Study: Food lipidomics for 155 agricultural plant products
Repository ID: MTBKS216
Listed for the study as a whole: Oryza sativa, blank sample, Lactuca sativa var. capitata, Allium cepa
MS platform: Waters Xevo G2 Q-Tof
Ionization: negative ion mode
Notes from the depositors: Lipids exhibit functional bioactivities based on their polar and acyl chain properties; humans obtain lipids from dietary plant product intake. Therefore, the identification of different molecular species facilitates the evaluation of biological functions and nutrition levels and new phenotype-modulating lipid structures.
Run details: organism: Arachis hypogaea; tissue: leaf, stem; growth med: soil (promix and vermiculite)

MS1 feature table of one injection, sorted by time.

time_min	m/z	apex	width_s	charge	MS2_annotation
3.59	857.5203	5.9e3	11	-
3.62	822.5304	1.7e4	5	-	PC 36:6, C44H76NO8P [M+HCOO]-
3.62	957.5789	1.1e4	5	1
3.62	734.4779	8.6e3	5	-	PE 36:6, C41H70NO8P [M-H]-
3.62	791.4962	3.7e3	16	-
3.65	743.4874	3.0e4	9	1	PG 34:3, C40H73O10P [M-H]-
3.65	843.4166	1.4e3	11	-
3.67	817.5155	7.3e4	9	1
3.67	707.4669	1.1e4	7	1	C40H68O8P-
3.67	790.5273	1.1e3	9	-
3.71	983.5945	3.6e4	9	1
3.76	819.5275	1.1e6	6	1
3.76	773.5233	1.9e4	6	-
3.76	712.5388	1.8e4	6	-
3.76	1595.0604	1.7e4	9	1
3.76	836.5208	1.5e4	7	-
3.76	858.5399	5.7e3	6	1
3.76	760.5487	5.3e3	6	1
3.76	820.8494	3.9e3	6	-
3.76	158.9725	1.9e3	11	-
3.80	824.5460	1.6e4	10	1	PC 36:5, C44H78NO8P [M+HCOO]-
3.80	277.2161	5.8e3	6	-
3.80	809.5013	5.0e3	6	-
3.80	1520.0344	3.9e3	6	-
3.80	1598.0686	1.2e3	18	-
3.80	1457.9960	1.2e3	8	-
3.80	1571.0392	1.1e3	14	-
3.83	793.5149	8.1e4	6	1	SQDG 32:0, C41H78O12S [M-H]-
3.83	843.5307	2.5e4	6	1
3.83	683.4662	1.1e4	10	1
3.83	737.4957	5.7e3	6	-
3.86	959.5955	2.0e5	8	1
3.86	719.4877	5.5e4	6	1	C38H73O10P [M-H]-
3.86	709.4834	1.1e4	8	1
3.86	915.5904	3.4e3	6	-
3.86	1495.0207	1.6e3	12	-
3.89	1467.0011	4.8e3	10	-
3.89	812.5188	1.4e3	10	-
3.93	745.5029	5.3e4	8	1	C40H75O10P [M-H]-
3.93	985.6097	1.5e4	8	1
3.93	1444.0137	9.9e3	6	-
3.93	1470.0257	4.8e3	10	-
3.93	1492.0122	4.3e3	6	-
3.97	721.5041	8.0e4	8	1
3.97	800.5457	4.1e4	8	-	PC 34:3, C42H78NO8P [M+HCOO]-
3.97	1501.0518	1.7e3	8	-
3.97	1503.0598	1.2e3	8	-
4.00	821.5430	6.8e4	6	-
4.00	826.5610	4.3e4	10	1
4.00	712.4935	2.2e4	8	-	C39H72NO8P [M-H]-
4.00	823.5504	1.0e4	6	-
4.00	383.3532	8.7e3	8	-
4.00	845.5482	5.5e3	8	1
4.00	1525.0644	4.5e3	6	-
4.00	838.5372	2.0e3	8	-
4.00	811.5192	1.8e3	6	-
4.00	1408.9930	1.0e3	8	-
4.03	747.5181	6.2e4	8	1	PG 34:1, C40H77O10P [M-H]-
4.03	738.5088	3.6e4	6	1	PE 36:4, C41H74NO8P [M-H]-
4.03	685.4817	2.7e4	8	1	C38H70O8P-
4.03	861.5473	7.2e3	8	-
4.03	1497.0534	5.6e3	10	1
4.03	767.5330	2.5e3	14	-
4.03	750.5301	1.5e3	16	-
4.03	1462.0152	1.5e3	14	-
4.03	733.5096	1.1e3	8	-
4.03	1487.0474	1.1e3	10	1
4.07	961.6122	4.3e4	8	1
4.07	659.4668	2.4e3	6	-
4.07	809.5412	1.1e3	6	-
4.10	848.5662	3.0e3	6	-
4.10	711.4968	2.5e3	10	-
4.14	735.5153	1.7e3	7	1
4.16	802.5601	8.5e4	8	1
4.16	797.5425	6.3e4	8	1
4.16	742.5379	4.2e3	12	-
4.16	814.5394	3.7e3	12	1
4.16	1560.1169	2.5e3	6	1
4.16	816.5625	2.5e3	8	-
4.16	1555.1024	2.4e3	4	1
4.16	751.5389	1.4e3	6	-
4.16	836.5546	1.4e3	6	-
4.17	1467.0590	3.2e3	6	-
4.17	744.5408	2.0e3	6	-
4.17	661.4855	2.0e3	12	1
4.17	1469.0546	1.6e3	6	-
4.20	714.5078	7.0e4	7	1	PE 34:2, C39H74NO8P [M-H]-
4.20	747.5199	1.4e4	7	-	PG 34:1, C40H77O10P [M-H]-
4.20	1493.0677	4.5e3	6	-
4.20	1472.0711	2.8e3	7	-
4.20	848.5665	2.0e3	6	-
4.20	1495.0756	1.7e3	6	-
4.20	1527.0817	1.3e3	6	1
4.20	1474.0676	1.2e3	8	-
4.23	823.5589	2.8e4	8	-
4.23	987.6247	2.3e4	8	1
4.23	937.6112	1.2e4	6	1
4.23	825.5654	4.6e3	8	-
4.23	840.5502	3.1e3	8	-
4.23	777.5471	1.0e3	8	-
4.27	687.4953	2.6e3	12	-
4.27	813.5308	1.7e3	9	-
4.32	749.5344	3.8e4	7	1	PG 34:0, C40H79O10P [M-H]-
4.32	963.6229	7.5e3	7	-
4.32	176.8429	1.9e3	24	-
4.32	180.8392	1.6e3	19	-
4.32	1500.0788	1.3e3	11	-
4.35	740.5247	9.9e3	7	1	C41H76NO8P [M-H]-
4.35	812.5554	1.1e3	6	-
4.35	775.5446	1.1e3	9	-
4.38	828.5762	1.9e4	9	1
4.38	768.5558	1.2e3	9	-
4.40	799.5579	2.7e4	6	-
4.40	816.5618	6.2e3	6	-
4.40	713.5122	5.7e3	7	-
4.40	801.5624	4.7e3	4	-
4.40	778.5604	2.2e3	9	1
4.40	790.5355	2.1e3	6	-
4.45	990.6465	7.9e3	6	-
4.47	951.5143	4.0e5	7	1
4.47	965.5322	1.0e4	7	1
4.47	968.5083	8.3e3	7	1
4.47	1065.4936	7.7e3	8	1
4.47	941.4935	2.6e3	8	-
4.47	178.8434	2.4e3	18	-
4.47	943.4801	2.0e3	8	-
4.47	717.5189	1.6e3	7	-
4.47	1001.5339	1.1e3	7	1
4.50	995.5382	7.8e3	7	1
4.50	991.5355	2.7e3	12	1
4.50	1057.5763	2.0e3	7	-
4.54	804.5748	8.1e3	11	1
4.56	825.5762	2.4e4	7	1
4.56	815.5543	4.1e3	8	1
4.56	842.5652	4.0e3	8	1
4.56	814.5548	2.2e3	14	-
4.56	939.5336	1.1e3	11	-
4.59	1011.5378	1.5e4	6	1
4.59	1014.5361	3.1e3	7	-
4.59	846.6274	1.6e3	7	-
4.61	742.5413	2.0e4	7	1
4.61	1015.6564	4.3e3	6	1
4.61	851.5889	1.2e3	8	1
4.63	965.6398	2.4e3	4	1
4.63	771.5754	1.2e3	10	-
4.63	1528.1316	1.1e3	5	1
4.64	830.5924	3.3e4	10	1	PC 36:2, C44H84NO8P [M+HCOO]-
4.66	847.5809	1.2e3	9	1
4.67	801.5689	3.7e3	7	-
4.67	367.3589	2.4e3	4	1
4.67	770.5710	2.1e3	7	-
4.67	820.5668	1.5e3	8	1
4.69	581.5278	4.0e3	5	1
4.70	695.4726	1.6e3	28	-
4.73	774.6014	3.0e3	7	-
4.73	965.5355	2.4e3	5	-
4.73	989.5370	1.7e3	5	-
4.73	100.9352	1.3e3	8	-
4.75	951.5136	7.6e4	7	1
4.75	954.5133	1.3e4	10	1
4.75	968.5074	4.4e3	4	1
4.75	1065.4931	4.1e3	5	1
4.75	990.5270	3.3e3	12	1
4.75	942.4849	2.0e3	4	-
4.75	941.4826	1.9e3	9	-
4.75	109.0410	1.4e3	5	-
4.75	971.5123	1.1e3	5	-
4.76	990.5360	2.8e3	10	1
4.76	775.6153	1.9e3	7	-
4.82	860.6474	4.7e4	7	-	C47H90NO12-
4.82	814.6408	2.7e4	7	1
4.82	877.6371	1.7e4	6	1
4.82	850.6184	1.3e4	8	1	C46H89ClNO10-
4.82	827.5880	9.6e3	7	1
4.82	975.6230	5.7e3	8	1
4.82	844.5936	2.0e3	8	1
4.82	999.5230	1.1e3	12	-
4.85	853.6183	2.6e3	8	-
4.89	514.4267	5.3e4	5	1	C33H56NO3-
4.89	776.6152	4.7e3	7	-
4.89	744.5572	1.7e3	10	1
4.90	802.5628	1.6e3	16	-
4.91	450.3494	1.1e3	5	-
4.92	935.5170	1.0e4	4	1
4.94	672.4711	1.7e3	29	-
4.97	695.4664	2.3e3	12	-
4.97	796.6342	1.4e3	4	-
4.98	859.6272	2.4e3	4	-
4.98	788.6164	1.8e3	4	-
4.98	834.6115	1.8e3	7	-
4.98	956.6054	1.0e3	4	-
4.98	832.6075	5.7e3	7	-
4.98	842.6232	5.5e3	4	1
4.98	957.6187	1.2e3	2	1
4.99	853.6153	1.6e3	5	-
4.99	862.6617	1.1e3	3	-
4.99	802.5523	1.3e3	2	-
4.99	854.6034	1.3e3	5	-
5.00	671.4674	3.6e3	25	-
5.00	833.6119	2.7e3	8	-
5.00	669.4505	1.3e3	17	-
5.00	998.5288	2.0e3	7	-
5.01	853.6059	1.5e3	5	-
5.02	997.5217	2.4e3	10	-
5.03	158.9756	1.3e3	30	-
5.04	828.6570	5.6e3	4	1
5.04	829.6533	3.7e3	4	1
5.05	874.6644	1.2e4	5	1
5.05	864.6362	7.7e3	5	1
5.05	891.6533	5.3e3	5	1
5.05	988.6414	2.6e3	5	1
5.05	926.6351	1.3e3	4	-
5.07	953.5324	6.1e3	7	1
5.07	770.5742	4.9e3	6	1
5.08	695.4693	1.8e3	7	-
5.09	971.5242	2.4e3	6	-
5.09	693.4493	1.2e3	9	-
5.09	970.5299	5.2e3	10	1
5.09	867.6281	1.2e3	2	1
5.10	697.4800	1.2e3	16	1
5.11	829.6067	1.2e3	4	-
5.12	969.5299	6.4e3	9	-
5.12	830.6024	1.9e3	9	-
5.13	696.4728	9.8e2	10	-
5.13	528.4452	4.3e3	4	1
5.13	790.6403	1.3e3	4	-
5.13	858.6289	2.3e3	6	-
5.13	972.5259	9.9e2	2	-
5.15	158.9737	1.3e3	3	-
5.15	609.5599	3.9e3	3	1
5.15	802.5707	1.6e3	2	1
5.16	100.9331	1.8e3	25	-
5.16	842.5952	1.4e3	2	-
5.16	859.6314	1.4e3	3	-
5.16	697.4808	9.6e2	4	-
5.16	802.6312	1.9e3	3	1
5.16	883.5433	1.6e3	3	1
5.16	715.5814	1.1e3	2	-
5.17	698.5949	1.7e3	4	-
5.19	1053.5183	4.6e3	9	-
5.19	395.3905	2.1e3	5	-
5.19	987.5562	1.5e3	12	-
5.19	978.5523	1.4e3	13	-
5.19	396.3926	1.2e3	4	-
5.19	1006.5461	9.9e2	11	-
5.21	1287.9324	4.8e3	4	1
5.21	988.5609	1.6e3	10	-
5.21	1038.4596	9.7e2	7	-
5.23	929.5072	2.8e3	6	-
5.23	981.5322	2.4e3	12	1
5.23	989.5083	1.8e3	5	1
5.23	1079.4190	1.1e3	7	-
5.23	197.8089	9.9e2	9	-
5.24	937.5368	6.6e5	7	1
5.24	951.5531	1.9e4	7	1
5.24	938.6969	8.6e3	8	-
5.24	927.5084	4.4e3	8	-
5.24	1081.4103	1.9e3	7	1
5.27	954.5338	1.0e4	10	1
5.27	1051.5151	6.9e3	12	1
5.27	1054.5238	1.7e3	8	-
5.27	1080.4124	1.2e3	9	-
5.31	888.6796	2.0e4	7	1	C49H94NO12-
5.31	842.6771	7.6e3	7	-	C48H92NO10-
5.31	905.6652	5.2e3	9	-
5.31	1002.6544	3.9e3	9	-
5.31	976.5591	3.2e3	12	1
5.31	1003.5623	1.5e3	11	-
5.31	1005.5401	1.4e3	9	-
5.31	989.5645	1.3e3	9	-
5.37	1112.5286	1.6e3	6	-
5.37	1036.5710	1.0e3	4	1
5.39	542.4598	4.1e4	5	1
5.39	997.5586	2.8e4	7	1
5.39	1014.5584	2.3e3	5	1
5.39	700.6107	1.4e3	6	-
5.39	1496.0267	1.3e3	4	1
5.39	804.6523	1.2e3	6	-
5.39	642.3874	1.0e3	7	1
5.42	872.6749	2.2e3	5	1
5.42	695.4685	1.4e3	19	-
5.45	870.6566	8.8e3	4	1
5.45	860.6388	3.4e3	5	1
5.45	887.6652	2.7e3	5	-
5.45	824.6595	2.1e3	4	1
5.45	682.5934	1.8e3	6	-
5.45	712.6137	1.4e3	5	-
5.45	702.5820	9.7e2	4	-
5.46	765.6211	3.0e3	7	1
5.46	984.6408	1.4e3	4	-
5.47	811.6220	3.5e3	4	1
5.47	974.7228	1.9e3	6	-
5.47	802.5736	1.0e3	9	-
5.49	1000.7454	2.0e3	5	1
5.49	995.5759	1.3e3	3	-
5.50	892.6634	4.4e3	5	1
5.50	867.6383	1.2e3	4	-
5.51	902.6964	5.5e3	5	1
5.51	919.6863	2.9e3	4	1
5.51	856.6895	2.5e3	5	1
5.51	1016.6707	1.3e3	4	1
5.53	879.6399	3.2e3	5	1
5.53	880.6362	1.6e3	8	1
5.53	990.5402	1.3e3	8	-
5.53	996.5719	1.0e3	8	-
5.55	798.6035	3.0e3	9	1
5.55	976.5561	3.0e3	8	1
5.55	180.8405	1.4e3	11	-
5.56	937.5354	1.2e5	6	1
5.56	954.5263	7.6e3	7	1
5.56	1051.5120	6.1e3	7	1
5.56	927.5107	2.8e3	8	1
5.56	975.5605	2.3e3	8	-
5.58	531.4415	6.3e3	5	1
5.58	951.5572	3.3e3	5	1
5.58	988.5645	1.4e3	4	-
5.60	1006.5326	1.5e3	7	1
5.60	987.5691	1.3e3	5	-
5.62	870.6165	1.6e3	7	-
5.62	197.8087	1.2e3	9	-
5.64	684.6172	2.0e3	4	-
5.66	886.6749	1.0e3	4	-
5.67	559.4747	5.3e3	5	1
5.67	881.6535	7.6e3	5	1
5.67	743.6223	5.7e3	5	1
5.67	870.6305	1.7e3	5	-
5.67	1053.7269	1.2e3	5	-
5.69	726.6254	1.0e4	5	1
5.69	716.5954	6.1e3	6	1
5.69	680.6237	5.4e3	4	1
5.69	840.6051	3.8e3	4	1
5.69	884.6801	1.0e3	6	-
5.69	778.5891	9.9e2	3	-
5.71	743.6174	6.3e3	6	1
5.71	976.7411	3.1e3	10	1
5.71	696.6100	1.3e3	3	1
5.71	886.6582	1.1e3	11	-
5.72	797.6010	1.5e3	9	-
5.74	871.7100	3.9e3	7	1
5.76	916.7093	1.6e4	6	1	C51H98NO12-
5.76	423.4232	1.4e4	8	1
5.76	933.7015	8.0e3	6	1
5.76	906.6810	8.0e3	6	1
5.76	424.4221	4.8e3	7	-
5.76	1031.6868	2.2e3	6	-
5.76	968.6741	1.9e3	6	1
5.76	824.6167	1.8e3	7	1
5.76	884.6410	1.1e3	8	-
5.80	423.4204	8.1e3	8	1
5.80	812.6161	3.5e3	8	-
5.82	869.6502	1.9e3	6	-
5.83	545.4597	2.0e3	3	1
5.83	872.6368	9.7e2	8	-
5.84	881.6488	1.2e4	5	1
5.85	871.6230	2.6e3	8	1
5.85	1069.7094	1.1e3	3	1
5.85	1079.7441	3.7e3	5	1
5.87	682.6323	2.6e3	5	1
5.88	745.6300	4.7e3	4	1
5.88	718.6113	3.3e3	6	1
5.88	614.5506	2.6e3	4	1
5.89	842.6155	2.3e3	4	1
5.89	728.6383	5.8e3	5	1
5.89	570.4889	2.0e3	4	1
5.89	900.6949	1.3e3	3	-
5.90	857.6423	1.9e3	4	1
5.90	158.9758	1.3e3	30	-
5.90	672.4720	1.2e3	15	-
5.91	693.4455	1.0e3	11	-
5.91	898.6976	2.1e3	5	1
5.91	780.6048	1.0e3	4	1
5.91	712.6392	1.0e3	5	-
5.92	888.6648	1.7e3	5	1
5.92	695.4665	1.5e3	20	-
5.92	937.5252	1.3e3	2	1
5.92	915.6849	9.8e2	4	1
5.92	176.8443	1.4e3	23	-
5.93	710.6305	7.4e3	5	1	C43H84NO6-
5.93	740.6409	3.0e3	4	1
5.93	727.6200	2.5e3	4	-
5.93	757.6326	1.8e3	3	-
5.93	824.6106	1.8e3	5	-
5.93	100.9336	1.8e3	25	-
5.93	700.5998	1.8e3	5	1
5.93	825.6157	1.7e3	3	-
5.93	694.6377	1.4e3	6	-
5.93	854.6189	1.3e3	6	1
5.94	730.6168	1.9e3	5	-
5.94	900.6586	1.8e3	5	-
5.97	883.6645	1.4e4	5	1
5.97	1027.7451	4.1e3	4	1
5.97	873.6381	3.0e3	6	-
5.97	875.6379	1.8e3	4	-
5.98	601.4856	1.7e3	4	1
5.99	930.7181	1.1e3	5	-
6.00	874.6361	1.2e3	11	-
6.01	845.6503	3.2e3	4	1
6.01	1053.7553	2.2e3	6	1
6.01	514.5032	1.0e3	4	-
6.02	587.5050	1.9e3	7	1
